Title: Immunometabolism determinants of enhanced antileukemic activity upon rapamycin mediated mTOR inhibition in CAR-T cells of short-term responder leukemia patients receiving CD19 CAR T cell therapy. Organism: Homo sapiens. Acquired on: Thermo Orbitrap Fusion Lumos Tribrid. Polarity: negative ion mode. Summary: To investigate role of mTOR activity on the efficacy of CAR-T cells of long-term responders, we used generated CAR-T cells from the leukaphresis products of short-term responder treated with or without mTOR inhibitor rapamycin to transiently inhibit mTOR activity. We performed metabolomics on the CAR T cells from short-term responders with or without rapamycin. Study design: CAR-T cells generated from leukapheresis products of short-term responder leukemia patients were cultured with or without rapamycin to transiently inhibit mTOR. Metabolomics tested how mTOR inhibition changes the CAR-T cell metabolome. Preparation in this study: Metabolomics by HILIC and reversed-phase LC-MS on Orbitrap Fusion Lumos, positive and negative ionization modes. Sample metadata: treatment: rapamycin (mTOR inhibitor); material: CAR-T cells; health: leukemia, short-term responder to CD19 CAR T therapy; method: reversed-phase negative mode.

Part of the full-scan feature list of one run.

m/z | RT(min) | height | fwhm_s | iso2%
458.098 | 1.57 | 9.8e4 | 5 | -
251.993 | 1.57 | 9.8e4 | 6 | -
392.178 | 1.57 | 9.6e4 | 3 | -
217.023 | 1.57 | 9.3e4 | 4 | -
703.310 | 1.57 | 9.2e4 | 4 | -
294.150 | 1.57 | 9.2e4 | 4 | -
276.065 | 1.57 | 9.1e4 | 5 | -
347.162 | 1.57 | 8.8e4 | 4 | -
104.928 | 1.57 | 8.5e4 | 4 | -
151.941 | 1.57 | 8.4e4 | 4 | -
180.057 | 1.57 | 8.2e4 | 4 | -
276.018 | 1.57 | 8.2e4 | 5 | -
389.003 | 1.57 | 8.1e4 | 7 | -
254.080 | 1.57 | 7.6e4 | 4 | -
590.225 | 1.57 | 1.1e5 | 4 | -
408.963 | 1.57 | 9.2e4 | 7 | -
390.179 | 1.57 | 8.5e4 | 4 | -
214.018 | 1.57 | 8.0e4 | 5 | -
277.064 | 1.57 | 7.8e4 | 5 | -
322.023 | 1.57 | 7.8e4 | 5 | -
315.050 | 1.58 | 2.6e5 | 6 | -
558.064 | 1.58 | 1.9e5 | 8 | -
511.101 | 1.58 | 1.4e5 | 6 | -
106.944 | 1.58 | 9.9e4 | 7 | -
274.048 | 1.58 | 7.7e4 | 7 | -
132.923 | 1.59 | 2.6e5 | 22 | -
272.053 | 1.59 | 1.8e5 | 7 | -
190.889 | 1.59 | 7.9e4 | 22 | -
431.978 | 1.60 | 1.2e5 | 8 | -
340.975 | 1.60 | 1.2e5 | 8 | -
671.208 | 1.60 | 7.9e4 | 3 | -
144.924 | 1.61 | 4.9e5 | 23 | -
100.934 | 1.61 | 4.1e5 | 22 | -
501.070 | 1.61 | 1.9e5 | 4 | -
173.926 | 1.61 | 1.8e5 | 12 | -
649.226 | 1.61 | 1.4e5 | 3 | -
560.073 | 1.61 | 9.7e4 | 4 | -
442.988 | 1.61 | 7.8e4 | 3 | -
582.055 | 1.61 | 7.8e4 | 4 | -
166.018 | 1.62 | 2.8e5 | 4 | -
421.006 | 1.62 | 2.1e5 | 5 | -
592.084 | 1.62 | 1.5e5 | 4 | -
533.112 | 1.62 | 1.4e5 | 4 | -
380.987 | 1.62 | 1.3e5 | 5 | -
622.074 | 1.62 | 1.2e5 | 4 | -
527.105 | 1.62 | 1.0e5 | 4 | -
411.917 | 1.62 | 9.1e4 | 5 | -
466.015 | 1.63 | 6.0e5 | 5 | -
422.954 | 1.63 | 5.3e5 | 4 | 14
692.074 | 1.63 | 3.4e5 | 4 | -
391.016 | 1.63 | 3.2e5 | 5 | -
482.031 | 1.63 | 1.9e5 | 4 | -
345.012 | 1.63 | 1.9e5 | 5 | -
723.003 | 1.63 | 1.9e5 | 4 | -
647.065 | 1.63 | 1.2e5 | 4 | -
532.921 | 1.63 | 1.1e5 | 5 | -
545.906 | 1.63 | 9.7e4 | 5 | -
746.031 | 1.64 | 6.1e5 | 4 | 11
434.944 | 1.64 | 4.8e5 | 5 | 32
421.946 | 1.64 | 4.1e5 | 5 | -
453.989 | 1.64 | 3.6e5 | 4 | -
485.974 | 1.64 | 2.9e5 | 5 | -
436.051 | 1.64 | 2.6e5 | 5 | -
443.986 | 1.64 | 1.9e5 | 5 | -
442.978 | 1.64 | 1.8e5 | 3 | -
134.047 | 1.64 | 1.5e5 | 6 | -
768.012 | 1.64 | 1.5e5 | 4 | -
782.007 | 1.64 | 1.4e5 | 4 | 32
368.038 | 1.64 | 1.4e5 | 4 | -
470.921 | 1.64 | 1.3e5 | 4 | -
480.949 | 1.64 | 1.2e5 | 4 | -
813.078 | 1.64 | 1.2e5 | 4 | -
793.044 | 1.64 | 1.2e5 | 3 | -
437.950 | 1.64 | 1.2e5 | 5 | -
436.026 | 1.64 | 1.1e5 | 4 | -
540.960 | 1.64 | 1.0e5 | 5 | -
791.096 | 1.64 | 1.0e5 | 4 | -
1040.182 | 1.64 | 1.0e5 | 3 | -
544.898 | 1.64 | 9.3e4 | 3 | -
440.979 | 1.64 | 9.1e4 | 4 | -
844.008 | 1.64 | 9.0e4 | 3 | -
494.955 | 1.64 | 9.0e4 | 4 | -
731.073 | 1.64 | 9.0e4 | 3 | -
815.026 | 1.64 | 8.5e4 | 3 | -
737.036 | 1.64 | 7.9e4 | 3 | -
241.892 | 1.65 | 4.7e5 | 6 | -
512.960 | 1.65 | 4.4e5 | 4 | -
261.851 | 1.65 | 3.1e5 | 6 | -
490.978 | 1.65 | 2.4e5 | 5 | -
239.903 | 1.65 | 2.2e5 | 5 | -
561.900 | 1.65 | 1.9e5 | 3 | -
129.936 | 1.65 | 1.6e5 | 12 | -
542.950 | 1.65 | 1.5e5 | 3 | -
496.944 | 1.65 | 1.4e5 | 5 | -
449.977 | 1.65 | 1.4e5 | 3 | -
516.903 | 1.65 | 1.4e5 | 4 | -
476.014 | 1.65 | 1.3e5 | 4 | -
307.856 | 1.65 | 1.2e5 | 5 | -
502.931 | 1.65 | 1.1e5 | 4 | -
101.941 | 1.65 | 1.0e5 | 19 | -
163.897 | 1.65 | 9.7e4 | 6 | -
342.826 | 1.65 | 8.0e4 | 4 | -
352.853 | 1.66 | 4.2e5 | 5 | -
675.122 | 1.68 | 2.7e5 | 3 | -
633.238 | 1.68 | 2.5e5 | 3 | -
706.051 | 1.68 | 1.5e5 | 3 | -
630.113 | 1.68 | 1.2e5 | 3 | -
686.149 | 1.68 | 9.3e4 | 3 | -
196.029 | 1.68 | 8.4e4 | 3 | -
450.999 | 1.68 | 7.6e4 | 4 | -
540.054 | 1.69 | 5.9e5 | 5 | -
167.021 | 1.69 | 5.2e5 | 4 | -
662.102 | 1.69 | 5.0e5 | 4 | -
458.070 | 1.69 | 4.8e5 | 4 | -
709.114 | 1.69 | 2.5e5 | 3 | -
384.152 | 1.69 | 1.7e5 | 4 | -
386.100 | 1.69 | 1.6e5 | 4 | -
510.981 | 1.69 | 1.3e5 | 3 | -
354.162 | 1.69 | 1.3e5 | 4 | -
350.874 | 1.69 | 1.3e5 | 5 | -
385.092 | 1.69 | 1.3e5 | 4 | -
480.004 | 1.69 | 1.2e5 | 4 | -
465.972 | 1.69 | 1.2e5 | 3 | -
210.044 | 1.69 | 1.1e5 | 4 | -
322.151 | 1.69 | 9.7e4 | 4 | -
655.220 | 1.69 | 9.1e4 | 3 | -
601.013 | 1.69 | 8.9e4 | 3 | -
586.976 | 1.69 | 7.7e4 | 3 | -
135.031 | 1.70 | 6.7e5 | 4 | -
406.002 | 1.70 | 4.0e5 | 4 | -
196.143 | 1.70 | 3.6e5 | 4 | -
272.089 | 1.70 | 3.0e5 | 4 | -
429.118 | 1.70 | 2.8e5 | 3 | -
325.991 | 1.70 | 2.5e5 | 4 | -
118.927 | 1.70 | 2.4e5 | 14 | -
338.067 | 1.70 | 2.0e5 | 4 | -
398.188 | 1.70 | 1.4e5 | 3 | -
471.002 | 1.70 | 1.3e5 | 3 | -
427.984 | 1.70 | 1.2e5 | 4 | -
375.063 | 1.70 | 1.1e5 | 4 | -
273.966 | 1.70 | 1.1e5 | 4 | -
404.054 | 1.70 | 1.0e5 | 4 | -
316.984 | 1.70 | 9.9e4 | 3 | -
669.135 | 1.70 | 9.8e4 | 4 | -
267.065 | 1.70 | 9.6e4 | 4 | -
339.086 | 1.70 | 9.3e4 | 4 | -
288.066 | 1.70 | 8.7e4 | 3 | -
130.051 | 1.70 | 8.5e4 | 4 | -
506.974 | 1.70 | 8.4e4 | 5 | -
426.036 | 1.70 | 8.0e4 | 4 | -
666.073 | 1.70 | 7.7e4 | 3 | -
228.049 | 1.71 | 6.9e5 | 6 | 5
188.949 | 1.71 | 4.7e5 | 4 | -
223.918 | 1.71 | 3.0e5 | 5 | -
268.978 | 1.71 | 3.0e5 | 4 | -
146.983 | 1.71 | 2.7e5 | 4 | -
229.972 | 1.71 | 2.2e5 | 4 | -
232.975 | 1.71 | 2.1e5 | 4 | -
504.994 | 1.71 | 1.9e5 | 4 | -
187.978 | 1.71 | 1.7e5 | 4 | -
234.976 | 1.71 | 1.7e5 | 4 | -
144.959 | 1.71 | 1.6e5 | 5 | -
187.001 | 1.71 | 1.5e5 | 4 | -
343.982 | 1.71 | 1.5e5 | 2 | -
263.008 | 1.71 | 1.4e5 | 4 | -
313.005 | 1.71 | 1.2e5 | 2 | -
155.952 | 1.71 | 1.2e5 | 4 | -
189.957 | 1.71 | 1.2e5 | 4 | -
267.944 | 1.71 | 1.2e5 | 4 | -
420.916 | 1.71 | 1.1e5 | 3 | -
229.952 | 1.71 | 1.1e5 | 4 | -
241.974 | 1.71 | 1.0e5 | 4 | -
203.014 | 1.71 | 9.2e4 | 4 | -
148.980 | 1.71 | 9.0e4 | 4 | -
236.971 | 1.71 | 7.5e4 | 3 | -
171.947 | 1.72 | 6.5e5 | 5 | -
213.889 | 1.72 | 4.4e5 | 4 | -
239.913 | 1.72 | 3.4e5 | 4 | -
259.872 | 1.72 | 3.2e5 | 4 | -
208.983 | 1.72 | 3.1e5 | 5 | -
215.886 | 1.72 | 2.8e5 | 5 | -
196.957 | 1.72 | 2.8e5 | 5 | -
384.033 | 1.72 | 2.7e5 | 5 | -
461.976 | 1.72 | 2.3e5 | 6 | -
178.920 | 1.72 | 2.1e5 | 4 | -
157.863 | 1.72 | 1.9e5 | 5 | -
228.942 | 1.72 | 1.9e5 | 4 | -
218.982 | 1.72 | 1.8e5 | 6 | -
190.950 | 1.72 | 1.5e5 | 5 | -
422.896 | 1.72 | 1.4e5 | 4 | -
159.860 | 1.72 | 1.2e5 | 4 | -
273.900 | 1.72 | 1.1e5 | 4 | -
225.915 | 1.72 | 9.5e4 | 4 | -
270.957 | 1.72 | 9.3e4 | 4 | -
299.955 | 1.72 | 9.1e4 | 4 | -
147.030 | 1.73 | 2.1e5 | 5 | -
114.027 | 1.73 | 2.0e5 | 2 | -
255.822 | 1.73 | 1.8e5 | 6 | -
257.819 | 1.73 | 1.3e5 | 9 | -
309.113 | 1.73 | 1.1e5 | 4 | -
337.988 | 1.74 | 3.5e5 | 3 | -
359.970 | 1.74 | 3.1e5 | 3 | -
137.036 | 1.74 | 3.1e5 | 4 | -
436.906 | 1.74 | 1.2e5 | 3 | -
307.059 | 1.75 | 1.9e5 | 4 | -
555.040 | 1.75 | 1.7e5 | 4 | -
328.993 | 1.75 | 1.1e5 | 3 | -
535.138 | 1.75 | 1.1e5 | 3 | -
367.915 | 1.76 | 8.6e4 | 9 | -
373.086 | 1.76 | 8.6e4 | 7 | -
349.989 | 1.77 | 3.3e5 | 4 | -
558.103 | 1.77 | 2.4e5 | 5 | -
542.108 | 1.77 | 2.2e5 | 6 | -
253.004 | 1.77 | 1.8e5 | 9 | -
595.020 | 1.77 | 1.6e5 | 6 | -
611.015 | 1.77 | 1.4e5 | 5 | -
580.085 | 1.77 | 9.8e4 | 6 | -
112.015 | 1.78 | 6.2e5 | 3 | -
345.934 | 1.78 | 4.9e5 | 8 | -
316.952 | 1.78 | 4.4e5 | 9 | -
291.967 | 1.78 | 4.2e5 | 9 | -
247.957 | 1.78 | 3.9e5 | 7 | -
144.990 | 1.78 | 2.6e5 | 6 | -
470.465 | 1.78 | 2.0e5 | 5 | -
714.955 | 1.78 | 1.8e5 | 4 | 20
277.967 | 1.78 | 1.5e5 | 8 | -
159.977 | 1.78 | 1.4e5 | 8 | -
278.997 | 1.78 | 1.4e5 | 8 | -
519.081 | 1.78 | 1.2e5 | 5 | -
564.090 | 1.78 | 1.2e5 | 6 | -
122.894 | 1.78 | 1.1e5 | 11 | -
643.070 | 1.78 | 1.0e5 | 4 | -
481.963 | 1.78 | 9.4e4 | 6 | -
695.981 | 1.78 | 9.2e4 | 4 | -
533.038 | 1.78 | 8.1e4 | 6 | -
248.965 | 1.78 | 8.0e4 | 6 | -
543.092 | 1.78 | 8.0e4 | 5 | -
337.952 | 1.78 | 7.6e4 | 8 | -
534.987 | 1.78 | 7.6e4 | 6 | -
203.966 | 1.79 | 6.7e5 | 8 | -
435.014 | 1.79 | 6.6e5 | 5 | 6
177.034 | 1.79 | 5.2e5 | 6 | -
249.972 | 1.79 | 5.0e5 | 8 | -
134.895 | 1.79 | 5.0e5 | 6 | -
442.014 | 1.79 | 4.8e5 | 6 | -
217.027 | 1.79 | 4.8e5 | 8 | -
435.061 | 1.79 | 4.6e5 | 6 | -
662.043 | 1.79 | 4.4e5 | 4 | 12
443.003 | 1.79 | 3.9e5 | 5 | -
447.017 | 1.79 | 3.8e5 | 6 | 32
263.032 | 1.79 | 3.6e5 | 9 | -
692.973 | 1.79 | 3.5e5 | 4 | 15
543.934 | 1.79 | 3.1e5 | 6 | 15
176.028 | 1.79 | 2.9e5 | 6 | -
541.986 | 1.79 | 2.7e5 | 6 | -
640.062 | 1.79 | 2.5e5 | 4 | 18
151.055 | 1.79 | 2.4e5 | 6 | -
330.973 | 1.79 | 2.4e5 | 8 | -
132.038 | 1.79 | 2.3e5 | 6 | -
289.968 | 1.79 | 2.2e5 | 8 | -
189.981 | 1.79 | 2.2e5 | 6 | -
513.004 | 1.79 | 2.1e5 | 5 | -
412.073 | 1.79 | 2.1e5 | 5 | -
594.898 | 1.79 | 2.1e5 | 6 | -
196.043 | 1.79 | 1.9e5 | 6 | -
563.968 | 1.79 | 1.9e5 | 6 | -
400.019 | 1.79 | 1.8e5 | 5 | -
499.929 | 1.79 | 1.6e5 | 6 | -
468.999 | 1.79 | 1.5e5 | 6 | -
456.996 | 1.79 | 1.5e5 | 6 | -
565.916 | 1.79 | 1.5e5 | 6 | -
429.044 | 1.79 | 1.4e5 | 6 | -
187.973 | 1.79 | 1.2e5 | 6 | -
204.974 | 1.79 | 1.2e5 | 8 | -
440.015 | 1.79 | 1.2e5 | 5 | -
186.986 | 1.79 | 1.0e5 | 6 | -
239.009 | 1.79 | 9.1e4 | 6 | -
625.097 | 1.79 | 8.6e4 | 4 | -
292.976 | 1.79 | 8.4e4 | 5 | -
266.034 | 1.79 | 7.9e4 | 4 | -
464.984 | 1.79 | 7.9e4 | 6 | -
284.941 | 1.79 | 7.8e4 | 8 | -
439.984 | 1.80 | 4.5e5 | 5 | -
165.987 | 1.80 | 3.3e5 | 9 | -
409.054 | 1.80 | 2.2e5 | 6 | -
684.025 | 1.80 | 2.2e5 | 5 | -
292.013 | 1.80 | 1.9e5 | 5 | -
111.009 | 1.80 | 1.9e5 | 6 | -
265.967 | 1.80 | 1.7e5 | 8 | -
631.114 | 1.80 | 1.6e5 | 5 | -
487.926 | 1.80 | 1.3e5 | 6 | -
161.992 | 1.80 | 1.3e5 | 10 | -
532.897 | 1.80 | 1.2e5 | 6 | -
463.996 | 1.80 | 9.2e4 | 6 | -
494.925 | 1.80 | 8.1e4 | 6 | -
433.019 | 1.80 | 7.9e4 | 5 | -
184.955 | 1.80 | 7.9e4 | 6 | -
518.902 | 1.81 | 2.6e5 | 8 | -
315.004 | 1.81 | 1.8e5 | 9 | -
239.943 | 1.81 | 1.1e5 | 8 | -
372.438 | 1.81 | 8.0e4 | 7 | -
481.456 | 1.81 | 7.9e4 | 6 | -
461.966 | 1.81 | 7.7e4 | 5 | -
115.921 | 1.82 | 5.6e5 | 4 | -
256.972 | 1.82 | 3.6e5 | 8 | -
285.930 | 1.82 | 2.8e5 | 9 | -
487.973 | 1.82 | 2.3e5 | 7 | -
195.060 | 1.82 | 2.2e5 | 6 | -
285.014 | 1.82 | 2.1e5 | 10 | -
289.937 | 1.82 | 2.0e5 | 8 | -
292.956 | 1.82 | 1.8e5 | 8 | -
103.920 | 1.82 | 1.7e5 | 10 | -
318.952 | 1.82 | 9.0e4 | 9 | -
195.057 | 1.83 | 5.4e5 | 6 | -
295.966 | 1.83 | 1.1e5 | 10 | -
319.910 | 1.83 | 1.1e5 | 8 | -
104.928 | 1.83 | 7.7e4 | 9 | -
361.950 | 1.84 | 4.8e5 | 13 | -
393.887 | 1.84 | 3.3e5 | 10 | -
271.954 | 1.84 | 1.1e5 | 11 | -
401.895 | 1.84 | 9.4e4 | 8 | -
383.858 | 1.84 | 8.3e4 | 9 | -
438.885 | 1.85 | 3.3e5 | 11 | -
350.905 | 1.85 | 1.4e5 | 11 | -
151.026 | 1.86 | 1.1e5 | 4 | -
112.980 | 1.87 | 3.8e5 | 4 | -
506.872 | 1.87 | 1.3e5 | 8 | -
114.989 | 1.90 | 6.0e5 | 3 | -
112.976 | 1.90 | 2.0e5 | 4 | -
331.020 | 1.91 | 1.2e5 | 6 | -
212.911 | 1.92 | 5.5e5 | 10 | -
326.903 | 1.92 | 7.7e4 | 6 | -
405.895 | 1.92 | 7.5e4 | 5 | -
643.851 | 1.93 | 6.5e5 | 4 | 3
384.936 | 1.93 | 5.2e5 | 6 | 4
538.874 | 1.93 | 4.5e5 | 4 | 9
303.914 | 1.93 | 4.4e5 | 8 | -
575.863 | 1.93 | 3.8e5 | 4 | -
478.922 | 1.93 | 3.5e5 | 5 | -
180.973 | 1.93 | 2.8e5 | 17 | -
371.901 | 1.93 | 2.4e5 | 6 | -
692.791 | 1.93 | 2.3e5 | 4 | -
382.940 | 1.93 | 2.1e5 | 5 | -
396.891 | 1.93 | 1.9e5 | 5 | -
152.978 | 1.93 | 1.6e5 | 7 | -
258.916 | 1.93 | 1.5e5 | 8 | -
828.766 | 1.93 | 1.4e5 | 3 | -
505.880 | 1.93 | 1.3e5 | 4 | -
118.927 | 1.93 | 1.2e5 | 3 | -
547.868 | 1.93 | 1.1e5 | 5 | -
378.919 | 1.93 | 1.1e5 | 5 | -
674.848 | 1.93 | 1.0e5 | 4 | -
210.963 | 1.93 | 9.9e4 | 5 | -
333.839 | 1.93 | 8.9e4 | 10 | -
260.916 | 1.93 | 8.2e4 | 10 | -
398.887 | 1.93 | 7.9e4 | 5 | -
683.843 | 1.93 | 7.5e4 | 4 | -
429.860 | 1.94 | 6.7e5 | 5 | 35
351.844 | 1.94 | 6.6e5 | 5 | -
353.841 | 1.94 | 4.2e5 | 5 | -
275.918 | 1.94 | 2.3e5 | 8 | -
343.906 | 1.94 | 2.2e5 | 5 | -
394.890 | 1.94 | 1.8e5 | 5 | -
362.941 | 1.94 | 1.7e5 | 5 | -
333.877 | 1.94 | 1.6e5 | 6 | -
361.872 | 1.94 | 1.6e5 | 5 | 33
266.924 | 1.94 | 1.5e5 | 7 | -
154.974 | 1.94 | 1.4e5 | 6 | -
283.856 | 1.94 | 1.4e5 | 13 | -
410.935 | 1.94 | 1.3e5 | 5 | -
520.910 | 1.94 | 9.5e4 | 5 | -
489.871 | 1.94 | 9.4e4 | 5 | -
532.866 | 1.94 | 8.6e4 | 5 | -
400.904 | 1.94 | 7.9e4 | 5 | -
309.901 | 1.95 | 6.3e5 | 8 | -
112.995 | 1.97 | 1.4e5 | 8 | -
273.827 | 1.98 | 3.8e5 | 11 | -
275.824 | 1.98 | 3.7e5 | 10 | -
277.821 | 1.98 | 1.2e5 | 11 | -
112.991 | 1.99 | 6.9e5 | 10 | -
376.999 | 1.99 | 1.9e5 | 5 | -
340.945 | 1.99 | 1.7e5 | 6 | -
398.981 | 1.99 | 1.2e5 | 6 | -
264.010 | 1.99 | 1.1e5 | 5 | -
257.993 | 1.99 | 1.1e5 | 6 | -
244.963 | 1.99 | 8.0e4 | 6 | -
196.023 | 2.00 | 6.6e5 | 6 | -
227.960 | 2.00 | 4.0e5 | 5 | 23
279.060 | 2.00 | 3.5e5 | 4 | -
288.877 | 2.00 | 1.8e5 | 6 | -
309.990 | 2.00 | 1.8e5 | 4 | -
262.929 | 2.00 | 1.8e5 | 6 | -
185.994 | 2.00 | 1.6e5 | 6 | -
267.953 | 2.00 | 1.6e5 | 5 | -
290.874 | 2.00 | 1.5e5 | 6 | -
235.968 | 2.00 | 1.5e5 | 5 | -
322.940 | 2.00 | 1.5e5 | 6 | -
389.885 | 2.00 | 1.3e5 | 6 | -
226.012 | 2.00 | 1.2e5 | 6 | -
346.069 | 2.00 | 1.1e5 | 5 | -
